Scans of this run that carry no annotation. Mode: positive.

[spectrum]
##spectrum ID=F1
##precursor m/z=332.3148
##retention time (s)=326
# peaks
[105.034 267]
[148.907 78]
[149.059 999]
[150.061 256]
[155.141 67]
[296.292 267]
[314.303 296]
[315.308 75]
[330.297 142]
[332.314 134]

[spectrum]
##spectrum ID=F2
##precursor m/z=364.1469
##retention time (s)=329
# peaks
[124.083 534]
[131.092 581]
[243.096 999]
[261.046 558]
[277.204 581]
[305.110 767]
[323.119 720]
[327.257 627]
[341.130 790]
[359.130 697]

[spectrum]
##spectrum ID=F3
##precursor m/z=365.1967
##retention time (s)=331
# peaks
[105.033 999]
[113.969 210]
[177.091 757]
[209.117 234]
[233.123 218]
[243.101 266]
[243.158 306]
[328.265 210]
[341.182 226]
[347.179 427]

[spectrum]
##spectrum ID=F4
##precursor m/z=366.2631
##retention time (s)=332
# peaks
[101.060 255]
[136.924 235]
[159.112 224]
[207.092 224]
[267.150 408]
[283.135 245]
[344.873 275]
[346.751 245]
[363.416 316]
[366.266 999]

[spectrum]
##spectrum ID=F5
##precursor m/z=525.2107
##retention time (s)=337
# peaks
[153.132 72]
[159.114 62]
[163.072 112]
[181.121 65]
[467.308 62]
[468.327 67]
[493.322 70]
[518.672 65]
[523.328 72]
[525.210 999]

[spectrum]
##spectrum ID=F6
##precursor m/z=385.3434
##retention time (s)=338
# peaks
[130.087 117]
[147.115 98]
[187.064 73]
[212.043 73]
[239.238 76]
[322.307 291]
[365.276 73]
[383.229 101]
[383.324 85]
[385.345 999]

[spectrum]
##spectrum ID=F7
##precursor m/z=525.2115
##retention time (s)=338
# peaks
[163.076 65]
[176.976 77]
[207.063 77]
[317.163 77]
[345.194 86]
[419.207 80]
[429.711 68]
[467.020 74]
[517.820 89]
[525.210 999]

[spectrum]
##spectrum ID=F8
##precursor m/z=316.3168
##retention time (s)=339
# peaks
[105.034 385]
[149.059 839]
[211.196 91]
[268.298 134]
[280.297 134]
[281.302 98]
[296.295 176]
[298.309 999]
[299.313 209]
[316.321 617]

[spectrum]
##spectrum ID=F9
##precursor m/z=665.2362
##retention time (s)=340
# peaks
[113.063 104]
[117.070 78]
[246.140 81]
[281.138 81]
[337.103 491]
[338.110 91]
[351.120 999]
[352.118 228]
[365.143 107]
[481.186 81]

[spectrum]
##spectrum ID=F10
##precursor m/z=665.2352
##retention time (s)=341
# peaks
[125.988 98]
[239.001 82]
[333.706 98]
[337.104 701]
[338.107 308]
[351.118 999]
[352.120 257]
[353.121 92]
[390.942 86]
[394.204 86]

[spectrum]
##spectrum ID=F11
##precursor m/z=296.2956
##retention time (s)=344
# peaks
[121.104 32]
[167.033 29]
[215.179 39]
[219.201 37]
[227.097 32]
[237.217 36]
[257.256 51]
[275.274 33]
[286.178 33]
[296.294 999]

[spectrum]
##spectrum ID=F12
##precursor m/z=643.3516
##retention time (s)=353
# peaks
[225.154 105]
[249.259 105]
[253.213 999]
[254.218 340]
[333.165 210]
[335.183 105]
[365.137 98]
[385.159 116]
[399.249 101]
[565.392 123]

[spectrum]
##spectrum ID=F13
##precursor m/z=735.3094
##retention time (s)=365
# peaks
[225.153 162]
[241.147 80]
[243.163 184]
[261.174 179]
[269.179 210]
[287.188 351]
[305.200 89]
[313.203 186]
[331.215 263]
[735.309 999]

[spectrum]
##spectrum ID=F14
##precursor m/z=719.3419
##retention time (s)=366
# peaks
[105.033 67]
[163.080 67]
[315.244 51]
[365.137 999]
[366.137 208]
[367.143 41]
[373.231 46]
[379.149 44]
[381.110 817]
[382.108 44]

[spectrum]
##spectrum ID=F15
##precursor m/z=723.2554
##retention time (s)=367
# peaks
[365.134 181]
[366.137 99]
[381.109 999]
[382.112 152]
[383.109 125]
[720.326 42]

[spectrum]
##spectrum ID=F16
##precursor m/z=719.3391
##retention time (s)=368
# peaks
[365.136 999]
[366.137 220]
[367.137 42]
[375.358 40]
[379.236 49]
[381.108 502]
[382.118 45]
[719.337 159]

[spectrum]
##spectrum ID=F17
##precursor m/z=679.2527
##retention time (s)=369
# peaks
[235.165 54]
[337.104 528]
[338.110 70]
[365.135 999]
[366.136 260]
[367.145 68]
[399.180 57]
[600.411 81]
[659.382 55]
[677.385 55]

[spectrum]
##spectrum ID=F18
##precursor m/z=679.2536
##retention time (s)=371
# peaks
[337.105 640]
[339.115 103]
[339.180 85]
[341.190 116]
[353.216 80]
[365.135 999]
[366.140 276]
[367.143 88]
[393.220 83]
[399.179 85]

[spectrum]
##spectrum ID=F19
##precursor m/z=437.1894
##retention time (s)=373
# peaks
[223.137 263]
[225.150 185]
[231.123 121]
[241.149 236]
[259.155 166]
[341.268 730]
[342.268 160]
[357.236 136]
[421.223 369]
[437.189 999]

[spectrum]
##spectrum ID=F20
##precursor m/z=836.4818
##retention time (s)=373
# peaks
[341.266 999]
[342.269 153]
[421.223 491]
[422.226 110]
[437.191 60]
[443.204 83]
[755.461 85]

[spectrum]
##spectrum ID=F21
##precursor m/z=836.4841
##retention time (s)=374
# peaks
[336.312 67]
[337.324 49]
[341.266 999]
[342.268 121]
[357.233 65]
[421.222 537]
[422.224 170]
[443.207 103]
[755.463 52]
[756.474 54]

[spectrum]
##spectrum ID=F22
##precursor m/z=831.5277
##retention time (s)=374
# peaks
[151.096 212]
[319.287 544]
[336.311 999]
[337.315 108]
[341.267 991]
[416.264 693]
[417.270 326]
[418.258 141]
[421.222 458]
[487.232 221]

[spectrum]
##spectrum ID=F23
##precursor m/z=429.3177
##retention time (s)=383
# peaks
[151.153 76]
[193.917 106]
[324.327 999]
[325.329 417]
[355.687 79]
[426.358 159]
[427.289 106]
[427.360 194]
[427.388 167]
[429.317 661]

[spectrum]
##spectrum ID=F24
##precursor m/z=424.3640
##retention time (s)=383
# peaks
[112.092 75]
[119.082 75]
[129.044 84]
[206.998 72]
[257.244 87]
[324.325 999]
[325.331 81]
[386.148 75]
[401.123 72]
[407.337 295]

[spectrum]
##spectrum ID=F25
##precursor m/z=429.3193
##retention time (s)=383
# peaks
[181.127 70]
[324.324 613]
[325.330 147]
[326.330 131]
[383.365 72]
[393.131 75]
[426.359 90]
[427.272 80]
[427.387 142]
[429.317 999]

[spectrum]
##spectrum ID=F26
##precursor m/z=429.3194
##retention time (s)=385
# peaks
[119.099 52]
[135.120 54]
[149.094 48]
[214.113 48]
[324.323 333]
[325.326 135]
[340.210 52]
[369.296 48]
[411.399 48]
[429.317 999]

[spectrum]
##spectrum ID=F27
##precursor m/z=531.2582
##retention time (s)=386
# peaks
[133.086 26]
[142.938 29]
[291.232 18]
[411.297 17]
[412.315 19]
[427.304 18]
[451.292 32]
[515.371 17]
[529.361 46]
[531.257 999]

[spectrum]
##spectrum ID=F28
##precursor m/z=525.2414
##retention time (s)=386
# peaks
[163.027 108]
[225.151 113]
[241.154 100]
[243.165 252]
[261.172 148]
[268.114 106]
[287.190 163]
[445.291 311]
[467.307 117]
[525.241 999]

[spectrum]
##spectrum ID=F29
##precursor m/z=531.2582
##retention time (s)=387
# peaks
[142.940 26]
[151.037 22]
[239.081 22]
[411.306 24]
[427.305 24]
[451.377 15]
[528.242 17]
[529.236 15]
[529.345 20]
[531.257 999]

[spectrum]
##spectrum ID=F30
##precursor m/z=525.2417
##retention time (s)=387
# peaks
[225.153 185]
[241.146 89]
[243.162 270]
[259.159 77]
[261.172 201]
[269.179 140]
[279.186 89]
[287.191 122]
[445.290 306]
[525.239 999]

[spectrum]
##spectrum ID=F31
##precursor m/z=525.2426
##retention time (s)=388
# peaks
[163.027 85]
[207.052 133]
[225.151 122]
[241.149 99]
[243.164 195]
[259.159 93]
[261.173 268]
[287.188 183]
[445.292 309]
[525.240 999]

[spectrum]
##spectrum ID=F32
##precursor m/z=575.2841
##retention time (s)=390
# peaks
[105.033 32]
[142.939 73]
[149.061 27]
[151.034 23]
[163.077 47]
[239.087 41]
[455.333 60]
[456.345 35]
[471.328 37]
[575.284 999]

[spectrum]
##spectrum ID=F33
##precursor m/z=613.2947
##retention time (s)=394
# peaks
[145.020 216]
[189.044 176]
[233.070 338]
[251.083 243]
[277.096 164]
[287.190 125]
[313.208 140]
[533.348 227]
[597.458 165]
[613.290 999]

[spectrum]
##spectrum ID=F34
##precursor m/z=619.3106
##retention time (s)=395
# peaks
[142.937 19]
[239.085 15]
[243.120 16]
[257.248 23]
[265.101 24]
[499.359 101]
[500.365 29]
[539.416 59]
[540.419 29]
[619.310 999]

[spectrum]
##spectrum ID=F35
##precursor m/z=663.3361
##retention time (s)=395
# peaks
[142.940 49]
[239.084 42]
[283.114 23]
[363.245 25]
[543.387 224]
[544.387 80]
[561.398 44]
[562.403 41]
[563.404 39]
[663.336 999]

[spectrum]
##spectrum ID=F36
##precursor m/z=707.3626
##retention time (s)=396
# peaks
[239.088 37]
[309.127 25]
[365.136 40]
[587.414 336]
[588.415 150]
[605.418 86]
[606.425 169]
[607.428 109]
[608.437 30]
[707.362 999]

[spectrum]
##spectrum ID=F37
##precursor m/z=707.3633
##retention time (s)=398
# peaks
[239.087 30]
[365.134 56]
[587.410 186]
[588.416 95]
[605.422 55]
[606.427 92]
[607.430 85]
[627.465 72]
[628.467 40]
[707.361 999]

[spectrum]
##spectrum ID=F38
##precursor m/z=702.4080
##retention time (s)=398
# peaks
[605.423 999]
[606.427 387]
[607.425 67]

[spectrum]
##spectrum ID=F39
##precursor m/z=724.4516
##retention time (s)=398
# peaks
[627.465 134]
[628.475 45]
[644.495 999]
[645.499 349]
[646.496 139]
[647.498 64]
[649.450 139]

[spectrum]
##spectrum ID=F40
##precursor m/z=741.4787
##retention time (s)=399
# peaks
[644.493 999]
[645.495 284]
[646.503 65]
[649.447 681]

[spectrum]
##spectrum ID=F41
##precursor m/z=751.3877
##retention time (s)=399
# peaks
[631.442 312]
[632.435 126]
[649.442 75]
[650.453 157]
[651.454 123]
[671.498 198]
[672.502 72]
[747.567 156]
[748.569 86]
[751.387 999]

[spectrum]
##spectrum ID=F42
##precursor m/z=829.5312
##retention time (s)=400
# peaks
[124.999 48]
[133.086 55]
[177.112 47]
[277.095 51]
[732.543 999]
[733.547 369]
[734.558 100]
[737.503 666]
[738.501 59]
[825.970 57]

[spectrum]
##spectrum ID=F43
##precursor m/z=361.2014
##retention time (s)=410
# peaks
[105.033 427]
[106.044 64]
[121.095 56]
[163.076 999]
[163.150 61]
[164.076 59]
[193.054 69]
[193.126 61]
[260.204 61]
[281.244 240]

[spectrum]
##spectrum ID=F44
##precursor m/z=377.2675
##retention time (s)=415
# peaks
[112.128 77]
[120.080 123]
[133.087 369]
[151.095 115]
[177.113 115]
[183.208 113]
[195.123 694]
[256.153 72]
[281.246 151]
[377.265 999]

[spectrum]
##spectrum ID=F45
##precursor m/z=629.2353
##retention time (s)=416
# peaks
[163.076 69]
[221.111 45]
[239.143 44]
[261.110 105]
[270.269 42]
[325.195 51]
[348.285 93]
[351.251 53]
[507.203 54]
[629.236 999]

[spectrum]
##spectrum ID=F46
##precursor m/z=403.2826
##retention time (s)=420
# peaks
[106.056 29]
[240.115 47]
[247.222 35]
[267.157 36]
[285.178 35]
[303.188 40]
[304.280 31]
[369.308 40]
[401.313 119]
[403.280 999]

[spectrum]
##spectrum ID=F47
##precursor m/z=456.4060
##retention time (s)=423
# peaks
[111.073 93]
[123.075 86]
[141.104 83]
[199.071 93]
[237.127 86]
[268.262 139]
[325.296 126]
[395.366 103]
[397.336 86]
[456.405 999]

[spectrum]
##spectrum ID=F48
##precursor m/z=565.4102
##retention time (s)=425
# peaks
[131.069 75]
[133.090 114]
[282.285 109]
[549.396 88]
[556.896 247]
[557.397 178]
[559.869 135]
[560.382 129]
[563.343 99]
[565.408 999]

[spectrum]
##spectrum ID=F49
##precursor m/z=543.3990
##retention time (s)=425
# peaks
[133.088 99]
[333.193 79]
[428.253 123]
[501.346 83]
[534.884 398]
[535.386 208]
[537.361 160]
[537.857 92]
[538.353 106]
[543.394 999]

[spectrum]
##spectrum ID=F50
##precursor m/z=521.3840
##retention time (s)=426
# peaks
[133.086 128]
[415.265 102]
[512.869 657]
[513.374 458]
[513.874 175]
[515.351 269]
[515.857 196]
[519.317 144]
[519.355 104]
[521.386 999]

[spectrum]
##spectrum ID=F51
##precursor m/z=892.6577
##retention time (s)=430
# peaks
[117.090 41]
[427.210 58]
[441.276 31]
[565.354 42]
[629.327 26]
[874.636 26]
[875.631 100]
[876.639 50]
[890.527 38]
[892.657 999]

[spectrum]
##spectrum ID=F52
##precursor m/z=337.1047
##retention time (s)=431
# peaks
[165.086 26]
[194.127 26]
[223.090 24]
[263.206 29]
[291.197 40]
[292.206 52]
[294.181 33]
[311.187 105]
[335.259 114]
[337.104 999]

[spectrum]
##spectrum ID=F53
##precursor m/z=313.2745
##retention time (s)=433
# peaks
[95.086 79]
[105.033 118]
[125.132 77]
[149.060 216]
[161.097 93]
[257.243 152]
[271.226 172]
[293.172 75]
[311.163 316]
[313.274 999]

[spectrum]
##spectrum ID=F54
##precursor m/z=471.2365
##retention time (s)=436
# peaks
[142.938 56]
[161.127 26]
[191.180 49]
[203.182 23]
[226.139 19]
[227.119 21]
[367.271 24]
[411.319 30]
[453.342 19]
[471.236 999]

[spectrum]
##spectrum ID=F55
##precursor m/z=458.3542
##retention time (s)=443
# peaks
[131.003 232]
[149.061 344]
[170.996 216]
[265.265 216]
[338.188 224]
[361.183 208]
[414.368 176]
[423.303 176]
[456.337 184]
[458.351 999]

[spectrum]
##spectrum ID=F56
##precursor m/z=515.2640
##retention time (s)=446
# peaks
[142.938 57]
[227.129 34]
[239.149 20]
[245.140 34]
[397.274 20]
[411.307 29]
[435.372 17]
[455.313 34]
[481.353 26]
[515.261 999]

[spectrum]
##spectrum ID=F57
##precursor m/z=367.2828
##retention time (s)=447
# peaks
[199.022 49]
[325.161 42]
[365.135 999]
[367.281 375]

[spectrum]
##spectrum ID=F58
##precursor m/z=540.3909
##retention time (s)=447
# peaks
[137.137 98]
[141.118 88]
[215.176 127]
[251.237 302]
[269.247 274]
[457.348 999]
[458.351 558]
[459.359 90]
[537.375 86]
[540.390 306]

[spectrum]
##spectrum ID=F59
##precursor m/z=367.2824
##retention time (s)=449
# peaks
[141.091 77]
[209.191 41]
[328.158 42]
[365.135 999]
[367.282 611]

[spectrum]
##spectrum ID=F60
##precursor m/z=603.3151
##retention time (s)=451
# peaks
[142.938 67]
[151.036 51]
[199.096 50]
[283.110 53]
[307.193 55]
[457.361 58]
[483.361 72]
[523.355 68]
[601.407 60]
[603.313 999]

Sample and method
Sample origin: Homo sapiens
Instrument: maXis
Preparation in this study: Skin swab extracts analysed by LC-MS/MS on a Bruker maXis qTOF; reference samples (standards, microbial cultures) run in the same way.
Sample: material: skin swab
Data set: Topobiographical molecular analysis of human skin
